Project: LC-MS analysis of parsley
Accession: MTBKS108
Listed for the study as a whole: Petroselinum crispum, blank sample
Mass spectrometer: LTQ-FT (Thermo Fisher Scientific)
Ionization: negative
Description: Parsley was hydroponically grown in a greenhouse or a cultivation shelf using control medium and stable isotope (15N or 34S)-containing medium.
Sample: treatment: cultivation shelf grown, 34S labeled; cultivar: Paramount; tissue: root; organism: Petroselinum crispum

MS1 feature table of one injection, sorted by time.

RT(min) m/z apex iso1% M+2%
42.90 717.2618 1.5e4 - -
42.90 614.1889 1.4e4 - -
42.90 690.9595 1.4e4 - -
42.90 619.1699 1.2e4 - -
42.94 582.1831 6.9e4 32 -
42.94 515.1777 6.9e4 - -
42.94 861.3204 5.0e4 42 12
42.94 516.1825 4.1e4 15 -
42.94 561.1830 3.1e4 29 -
42.94 723.2513 2.8e4 31 -
42.94 1035.3762 1.8e4 52 -
42.94 113.0403 1.7e4 - -
42.94 357.0818 1.7e4 24 -
42.94 1168.4290 1.6e4 82 51
42.94 227.0772 1.2e4 - -
42.98 653.2094 4.3e4 30 -
42.98 555.1645 3.1e4 25 -
42.98 371.1349 2.7e4 - -
42.98 1135.3764 1.7e4 38 -
42.98 943.2738 1.3e4 - -
42.98 649.2251 1.3e4 - -
43.02 1239.3883 6.0e4 58 18
43.02 575.1987 5.4e4 27 12
43.02 413.1456 5.0e4 18 -
43.02 751.2681 1.9e4 - -
43.09 589.2504 1.8e4 39 -
43.09 643.2244 1.3e4 39 -
43.13 585.1827 1.9e4 - -
43.13 357.1194 1.5e4 - -
43.13 565.2502 1.2e4 35 -
43.16 732.2147 3.1e4 36 -
43.16 599.1621 2.9e4 32 -
43.16 431.0983 1.3e4 - -
43.20 593.1513 5.8e4 33 4
43.20 618.2782 3.1e4 36 -
43.20 595.2245 2.2e4 27 -
43.20 553.1566 1.5e4 29 -
43.24 609.1462 4.6e4 26 -
43.24 741.2246 2.1e4 34 20
43.24 583.2245 1.6e4 28 -
43.27 565.1566 5.7e4 24 -
43.27 509.2241 3.6e4 - -
43.27 535.1293 3.3e4 23 -
43.27 775.2452 2.5e4 34 -
43.31 593.2088 2.8e4 31 59
43.31 645.1670 2.6e4 23 -
43.31 637.1410 1.7e4 - -
43.35 495.2085 2.7e4 20 -
43.39 519.1722 6.4e4 27 -
43.39 589.2138 3.4e4 28 -
43.39 1027.3314 2.0e4 49 -
43.39 533.1878 1.9e4 - -
43.39 537.2190 1.4e4 - -
43.42 473.1664 4.1e4 20 -
43.42 849.2461 2.8e4 38 13
43.42 819.2720 2.1e4 45 -
43.42 1093.3638 1.9e4 49 -
43.42 683.1826 1.9e4 30 -
43.42 569.2242 1.5e4 - -
43.42 653.2297 1.3e4 28 -
43.46 445.0249 7.0e4 21 -
43.46 689.2449 6.3e4 33 -
43.46 1315.3818 2.7e4 51 23
43.46 637.1774 1.8e4 37 -
43.46 579.2086 1.7e4 37 -
43.50 575.1985 6.0e4 29 -
43.50 413.1453 4.4e4 13 -
43.50 647.2190 1.8e4 - -
43.50 975.2999 1.7e4 38 -
43.50 571.2189 1.6e4 - -
43.50 1153.3649 1.3e4 67 -
43.54 371.1347 4.2e4 16 -
43.54 547.2402 3.5e4 25 -
43.54 1193.3805 1.6e4 62 -
43.54 669.2197 1.4e4 - -
43.54 547.1677 1.4e4 - -
43.54 753.2102 1.3e4 - -
43.57 971.2591 3.2e4 43 22
43.57 203.0820 2.4e4 - -
43.57 695.2193 2.3e4 32 -
43.57 1155.3804 1.4e4 47 -
43.61 631.1781 4.7e4 32 -
43.61 711.2509 3.6e4 37 -
43.61 963.3047 3.2e4 53 18
43.61 653.1725 2.8e4 37 -
43.61 607.1671 2.7e4 27 -
43.61 819.2933 2.6e4 36 -
43.61 849.2598 2.4e4 33 -
43.61 497.1668 1.5e4 - -
43.61 655.2246 1.5e4 32 -
43.61 987.3266 1.5e4 63 -
43.61 777.3092 1.4e4 40 -
43.61 516.1824 1.4e4 - -
43.61 619.1709 1.4e4 - -
43.61 893.2361 1.3e4 41 -
43.65 349.1128 3.7e4 17 -
43.65 883.2414 2.6e4 62 -
43.65 595.2974 1.8e4 31 -
43.69 625.1872 3.9e4 27 -
43.69 1085.3889 3.2e4 47 18
43.69 805.2566 2.5e4 45 15
43.76 687.2503 5.9e4 40 -
43.76 641.2453 4.5e4 36 -
43.76 551.1294 2.5e4 - -
43.76 463.2187 2.3e4 34 -
43.76 1081.3323 2.0e4 55 26
43.76 641.1724 1.5e4 - -
43.79 709.1886 2.7e4 38 -
43.79 859.2424 2.0e4 56 -
43.82 203.0826 5.9e4 15 -
43.82 605.2360 1.9e4 26 -
43.82 599.1621 1.8e4 - -
43.82 321.0729 1.6e4 - -
43.82 433.1142 1.5e4 - -
43.82 683.3129 1.4e4 34 -
43.82 632.1733 1.3e4 - -
43.86 533.1667 4.5e4 27 -
43.86 551.1320 3.8e4 - -
43.86 805.2201 3.6e4 38 8
43.86 457.1464 1.4e4 - -
43.89 827.2169 3.4e4 40 -
43.89 991.3362 1.9e4 49 -
43.89 605.0620 1.3e4 - -
43.89 537.1251 1.3e4 35 -
43.93 203.0821 6.0e4 14 -
43.93 645.1675 3.0e4 35 -
43.93 855.2106 2.2e4 44 -
43.93 465.1404 1.6e4 - -
43.93 741.2149 1.3e4 36 -
43.93 614.1768 1.3e4 - -
43.96 831.3194 5.0e4 47 11
43.96 1061.3907 3.3e4 52 23
43.96 579.1358 2.0e4 26 -
43.96 803.2619 1.9e4 40 -
43.99 843.2105 5.1e4 37 16
44.03 727.2927 1.7e4 - -
44.03 547.1673 1.5e4 - -
44.03 497.2241 1.4e4 - -
44.03 577.2868 1.3e4 - -
44.07 763.2090 5.7e4 38 -
44.10 569.2451 2.4e4 - -
44.10 1135.2811 1.5e4 64 -
44.14 543.1721 4.1e4 23 -
44.14 695.1463 1.8e4 33 -
44.14 885.2932 1.8e4 52 19
44.14 693.2506 1.4e4 45 -
44.14 823.2200 1.4e4 35 -
44.14 951.2524 1.4e4 49 -
44.18 761.2660 2.5e4 45 -
44.18 1001.2689 2.2e4 49 -
44.18 547.1461 1.7e4 26 -
44.21 771.1987 7.2e4 37 8
44.21 819.2926 1.9e4 61 -
44.21 593.1513 1.7e4 34 -
44.21 537.1613 1.4e4 - -
44.21 725.1930 1.3e4 36 -
44.25 609.2189 7.4e4 30 7
44.25 481.2292 2.2e4 31 -
44.25 549.2193 1.5e4 23 -
44.28 595.0035 4.0e4 24 -
44.28 565.1925 2.6e4 30 -
44.28 613.2499 2.2e4 34 -
44.28 435.1872 1.6e4 - -
44.28 419.1923 1.3e4 - -
44.32 687.2289 3.9e4 36 9
44.32 603.1567 2.9e4 28 -
44.32 415.0880 2.3e4 - -
44.32 867.2202 1.3e4 38 -
44.36 475.1821 3.4e4 22 -
44.36 548.1246 1.3e4 - -
44.39 387.1659 4.2e4 22 -
44.39 509.2240 3.9e4 27 -
44.39 559.1668 3.0e4 26 -
44.39 593.2814 1.7e4 - -
44.43 683.1824 1.7e4 38 -
44.43 817.2191 1.3e4 41 -
44.46 549.2554 6.6e4 24 -
44.46 599.1981 4.0e4 25 -
44.46 687.2139 2.3e4 31 -
44.46 819.2349 2.0e4 41 -
44.46 903.2935 1.7e4 51 -
44.46 615.1929 1.3e4 - -
44.50 727.1985 3.1e4 37 -
44.50 549.2917 1.3e4 - -
44.54 475.0353 5.3e4 20 -
44.54 661.2711 2.8e4 40 -
44.57 585.1824 3.7e4 28 -
44.57 705.2245 3.1e4 41 -
44.57 514.1201 2.3e4 26 -
44.57 613.2138 1.8e4 31 -
44.57 961.2260 1.3e4 53 -
44.61 487.1821 3.3e4 22 -
44.65 509.1301 3.8e4 31 -
44.65 621.1823 2.5e4 36 -
44.65 441.1977 2.5e4 - -
44.65 417.1766 2.2e4 18 -
44.65 397.1139 1.6e4 - -
44.69 641.2088 1.8e4 31 -
44.69 821.2873 1.8e4 43 -
44.69 565.1035 1.4e4 25 -
